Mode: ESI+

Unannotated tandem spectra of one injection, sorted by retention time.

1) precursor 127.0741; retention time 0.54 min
  [81.0282, 10]
  [81.0676, 13]
  [82.0703, 7]
  [83.0440, 10]
  [84.9530, 7]
  [85.0252, 14]
  [99.0774, 21]
  [109.0259, 11]
  [109.0631, 17]
  [116.0492, 7]
  [127.0729, 100]

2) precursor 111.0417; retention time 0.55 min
  [83.0348, 6]
  [111.0417, 100]

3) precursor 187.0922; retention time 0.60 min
  [88.9350, 8]
  [88.9648, 7]
  [98.0652, 6]
  [99.0446, 5]
  [105.9322, 6]
  [113.0941, 5]
  [122.0206, 8]
  [126.0612, 9]
  [128.1018, 5]
  [141.0894, 10]
  [150.0639, 6]
  [151.0785, 6]
  [154.0581, 8]
  [168.0687, 6]
  [169.0904, 18]
  [177.0468, 6]
  [181.1251, 5]
  [187.0916, 100]

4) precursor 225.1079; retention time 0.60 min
  [97.0259, 8]
  [99.0416, 7]
  [121.0383, 6]
  [122.0219, 10]
  [132.0181, 9]
  [133.0804, 7]
  [137.0234, 17]
  [142.9964, 10]
  [143.9608, 7]
  [145.0631, 6]
  [147.0962, 11]
  [152.0733, 7]
  [181.0650, 10]
  [207.0997, 12]
  [209.0970, 17]
  [209.1482, 16]
  [218.0432, 8]
  [225.1114, 100]

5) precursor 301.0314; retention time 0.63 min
  [128.0320, 6]
  [151.0396, 9]
  [155.0715, 6]
  [157.0804, 7]
  [167.0649, 14]
  [169.0647, 8]
  [181.0544, 8]
  [185.0783, 22]
  [186.0884, 46]
  [202.1045, 8]
  [209.0421, 7]
  [219.0440, 8]
  [221.0588, 100]
  [222.0628, 22]
  [223.0542, 31]
  [265.1446, 6]
  [268.0411, 7]
  [299.1435, 16]

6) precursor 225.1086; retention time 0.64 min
  [93.0693, 9]
  [95.0830, 9]
  [121.0316, 8]
  [123.0816, 11]
  [127.1123, 11]
  [129.0464, 10]
  [132.0880, 8]
  [144.0497, 10]
  [161.0924, 10]
  [178.0849, 8]
  [178.8972, 10]
  [183.0965, 11]
  [185.0818, 8]
  [204.0807, 11]
  [206.0764, 15]
  [207.0725, 19]
  [216.0289, 14]
  [225.1095, 100]

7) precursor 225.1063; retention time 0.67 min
  [80.0466, 11]
  [91.0489, 8]
  [109.0573, 8]
  [130.0659, 9]
  [137.0343, 8]
  [143.0838, 8]
  [163.0454, 7]
  [178.0813, 9]
  [181.1433, 8]
  [184.0975, 8]
  [189.1219, 8]
  [201.0467, 8]
  [206.0746, 18]
  [206.1114, 7]
  [209.0882, 7]
  [213.0293, 10]
  [215.0570, 8]
  [225.1081, 100]

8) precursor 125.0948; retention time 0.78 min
  [79.0513, 18]
  [81.0678, 8]
  [83.0458, 9]
  [83.0834, 5]
  [97.0971, 11]
  [107.0846, 19]
  [108.0809, 8]
  [122.0231, 6]
  [125.0940, 100]

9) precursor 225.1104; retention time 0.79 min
  [96.0507, 7]
  [119.0854, 7]
  [133.0766, 9]
  [147.0630, 8]
  [150.0568, 6]
  [151.0988, 9]
  [156.9392, 7]
  [158.0577, 9]
  [165.1059, 6]
  [181.0906, 8]
  [189.0585, 9]
  [189.1054, 5]
  [197.1148, 6]
  [206.0440, 6]
  [206.0727, 6]
  [207.9940, 10]
  [209.1483, 6]
  [225.1107, 100]

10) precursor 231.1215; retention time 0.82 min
  [107.0794, 6]
  [109.0393, 8]
  [125.0533, 6]
  [153.0544, 12]
  [154.0700, 10]
  [156.0324, 6]
  [160.0810, 6]
  [167.0824, 16]
  [171.1046, 8]
  [174.0498, 6]
  [176.1037, 10]
  [179.0285, 7]
  [181.0556, 7]
  [187.0996, 7]
  [212.0652, 10]
  [224.0539, 9]
  [227.0646, 9]
  [231.1192, 100]

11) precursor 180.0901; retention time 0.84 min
  [79.0503, 4]
  [118.0466, 6]
  [121.0657, 4]
  [140.0386, 5]
  [143.1084, 10]
  [144.0597, 7]
  [162.0785, 12]
  [171.0511, 4]
  [171.0846, 100]
  [174.0652, 5]
  [180.0909, 52]

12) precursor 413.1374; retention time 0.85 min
  [85.0270, 9]
  [126.0934, 7]
  [143.1129, 8]
  [147.0751, 9]
  [179.0401, 8]
  [183.0593, 8]
  [183.0831, 8]
  [211.0672, 10]
  [217.0531, 7]
  [235.0608, 7]
  [250.0807, 8]
  [251.0117, 13]
  [251.1011, 10]
  [255.0839, 11]
  [255.1179, 19]
  [292.1212, 9]
  [357.6748, 9]
  [413.1399, 100]

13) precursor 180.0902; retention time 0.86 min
  [96.9904, 6]
  [100.0325, 11]
  [107.0829, 4]
  [109.0368, 6]
  [113.0584, 5]
  [118.0562, 7]
  [127.0528, 6]
  [141.0209, 5]
  [142.9989, 6]
  [144.0613, 4]
  [158.0770, 5]
  [162.0803, 33]
  [169.0219, 9]
  [170.0812, 10]
  [171.0856, 100]
  [172.0737, 5]
  [173.0517, 8]
  [180.0898, 68]

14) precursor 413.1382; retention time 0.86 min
  [125.0963, 43]
  [143.1034, 57]
  [171.0788, 52]
  [172.0553, 45]
  [183.0939, 97]
  [185.0241, 48]
  [214.0635, 57]
  [225.1093, 52]
  [251.0126, 100]
  [253.1060, 53]
  [254.0091, 67]
  [255.1182, 85]
  [257.1044, 72]
  [257.1380, 78]
  [273.0693, 48]
  [320.1159, 55]
  [381.1295, 57]
  [395.0320, 48]

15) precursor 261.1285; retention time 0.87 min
  [85.0223, 2]
  [102.0571, 1]
  [105.0840, 2]
  [125.0955, 5]
  [126.0517, 2]
  [135.0524, 1]
  [142.0587, 1]
  [143.1071, 3]
  [151.0704, 2]
  [162.0783, 5]
  [171.0842, 22]
  [179.0802, 2]
  [180.0900, 30]
  [183.9795, 2]
  [199.0627, 2]
  [200.0709, 2]
  [217.0705, 3]
  [261.1302, 100]

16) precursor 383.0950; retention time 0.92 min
  [143.0659, 14]
  [145.0899, 11]
  [170.9157, 10]
  [172.0550, 9]
  [181.0770, 10]
  [183.0968, 44]
  [185.0348, 11]
  [210.0752, 8]
  [221.0443, 10]
  [221.0791, 12]
  [222.0619, 11]
  [223.0954, 24]
  [225.0575, 19]
  [225.1069, 98]
  [243.0691, 11]
  [255.0557, 11]
  [381.2119, 8]
  [383.0971, 100]

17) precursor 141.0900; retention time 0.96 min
  [81.0671, 7]
  [85.0611, 16]
  [95.0479, 5]
  [97.0631, 100]
  [97.0975, 6]
  [98.0668, 7]
  [107.0808, 5]
  [109.0397, 8]
  [113.0888, 5]
  [118.0439, 17]
  [126.0420, 7]
  [127.0455, 4]
  [141.0914, 50]

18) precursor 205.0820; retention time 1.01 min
  [83.0833, 9]
  [87.0413, 6]
  [142.0088, 4]
  [142.0623, 4]
  [144.0797, 14]
  [146.0536, 5]
  [147.0460, 9]
  [147.0714, 5]
  [151.0729, 6]
  [164.0580, 6]
  [170.0887, 4]
  [171.1044, 6]
  [173.0515, 8]
  [180.0033, 5]
  [185.0454, 7]
  [188.0674, 13]
  [203.0554, 22]
  [205.0838, 100]

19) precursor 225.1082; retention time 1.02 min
  [90.0622, 6]
  [95.0458, 7]
  [95.0857, 5]
  [99.0829, 5]
  [114.0913, 10]
  [114.9696, 5]
  [143.0323, 8]
  [152.0745, 5]
  [153.0657, 5]
  [153.0873, 6]
  [177.9521, 8]
  [178.0941, 6]
  [179.0829, 6]
  [182.9335, 5]
  [207.0987, 9]
  [207.1366, 5]
  [208.0951, 5]
  [225.1089, 100]

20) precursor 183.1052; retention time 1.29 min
  [97.0613, 26]
  [99.0422, 40]
  [109.0985, 14]
  [121.0538, 6]
  [123.0774, 16]
  [125.0575, 91]
  [127.0752, 8]
  [133.0233, 9]
  [137.0901, 21]
  [138.9787, 6]
  [139.0756, 7]
  [141.0094, 5]
  [141.9590, 13]
  [150.0598, 7]
  [155.1071, 25]
  [161.0587, 7]
  [165.0910, 100]
  [167.0670, 12]

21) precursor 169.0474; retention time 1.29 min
  [97.0261, 4]
  [109.0263, 16]
  [111.0059, 4]
  [111.0427, 12]
  [121.0259, 4]
  [122.1057, 9]
  [123.0814, 5]
  [126.0959, 4]
  [137.0374, 6]
  [140.0029, 5]
  [141.0551, 19]
  [146.0363, 7]
  [150.1009, 5]
  [151.0832, 7]
  [154.0583, 6]
  [160.0542, 4]
  [169.0490, 100]

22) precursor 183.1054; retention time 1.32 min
  [93.0682, 12]
  [99.0424, 18]
  [109.0987, 12]
  [113.0563, 12]
  [123.0784, 46]
  [124.0339, 7]
  [125.0587, 80]
  [130.9729, 7]
  [137.0931, 22]
  [141.0930, 9]
  [141.9563, 8]
  [147.0746, 11]
  [155.1055, 28]
  [159.9717, 8]
  [165.0552, 10]
  [165.0904, 100]
  [166.0958, 9]
  [167.1052, 10]

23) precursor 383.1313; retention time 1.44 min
  [113.0152, 6]
  [132.0880, 6]
  [167.0733, 7]
  [181.0851, 9]
  [182.9711, 8]
  [183.0968, 39]
  [207.0627, 7]
  [209.0667, 7]
  [215.0838, 6]
  [223.0948, 49]
  [224.0984, 12]
  [235.0284, 8]
  [255.0842, 8]
  [270.1066, 7]
  [285.1086, 7]
  [327.0561, 6]
  [351.0037, 8]
  [383.1296, 100]

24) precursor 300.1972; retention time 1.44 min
  [89.0530, 8]
  [99.0429, 15]
  [127.0831, 9]
  [133.0820, 13]
  [137.0573, 22]
  [150.0684, 8]
  [153.0943, 8]
  [167.0716, 13]
  [177.1143, 30]
  [195.1187, 13]
  [210.0611, 9]
  [219.0639, 10]
  [221.0933, 10]
  [225.0170, 9]
  [255.0285, 8]
  [257.2470, 17]
  [283.1733, 100]
  [284.1906, 11]

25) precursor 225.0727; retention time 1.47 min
  [107.0815, 92]
  [115.0398, 49]
  [123.0454, 56]
  [135.1199, 62]
  [161.1125, 100]
  [165.1247, 56]
  [167.0634, 87]
  [169.9942, 77]
  [177.9294, 49]
  [178.0528, 79]
  [179.0677, 54]
  [186.0889, 54]
  [197.0834, 54]
  [207.0932, 69]
  [207.1355, 92]
  [209.9802, 62]
  [215.0029, 72]
  [223.0954, 85]

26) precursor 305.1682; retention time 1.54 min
  [76.0374, 14]
  [101.0553, 12]
  [107.0657, 12]
  [121.0632, 9]
  [123.0401, 17]
  [137.0590, 100]
  [138.0614, 14]
  [139.0361, 18]
  [143.0173, 10]
  [153.0894, 10]
  [157.0204, 8]
  [165.0716, 11]
  [200.0708, 9]
  [217.0334, 14]
  [256.1188, 12]
  [257.0785, 22]
  [273.1028, 11]
  [303.1477, 10]

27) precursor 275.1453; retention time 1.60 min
  [122.0986, 10]
  [127.0701, 6]
  [137.0547, 8]
  [165.0929, 7]
  [167.0582, 11]
  [188.0961, 6]
  [201.1274, 14]
  [206.0207, 10]
  [215.0276, 6]
  [220.0961, 10]
  [227.0861, 8]
  [231.0563, 7]
  [234.0526, 10]
  [239.0696, 9]
  [245.9983, 9]
  [259.1276, 12]
  [265.1053, 8]
  [275.1479, 100]

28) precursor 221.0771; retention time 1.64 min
  [99.0474, 74]
  [128.9794, 46]
  [136.0750, 69]
  [138.0966, 86]
  [139.0623, 66]
  [159.0255, 86]
  [168.0691, 71]
  [187.0970, 71]
  [194.0619, 100]
  [208.0481, 60]

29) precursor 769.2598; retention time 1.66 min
  [123.0399, 14]
  [139.0368, 51]
  [147.0502, 5]
  [153.0561, 11]
  [169.0511, 7]
  [185.0809, 29]
  [199.0783, 5]
  [207.0646, 5]
  [281.1061, 11]
  [291.0849, 100]
  [292.0861, 8]
  [293.0901, 5]
  [317.0799, 6]
  [347.1327, 23]
  [348.1400, 8]
  [467.0854, 5]
  [483.1706, 5]
  [501.1467, 6]

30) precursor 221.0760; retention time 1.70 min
  [125.0647, 7]
  [160.0945, 7]
  [163.1110, 8]
  [167.0556, 12]
  [203.1502, 5]
  [221.0795, 100]
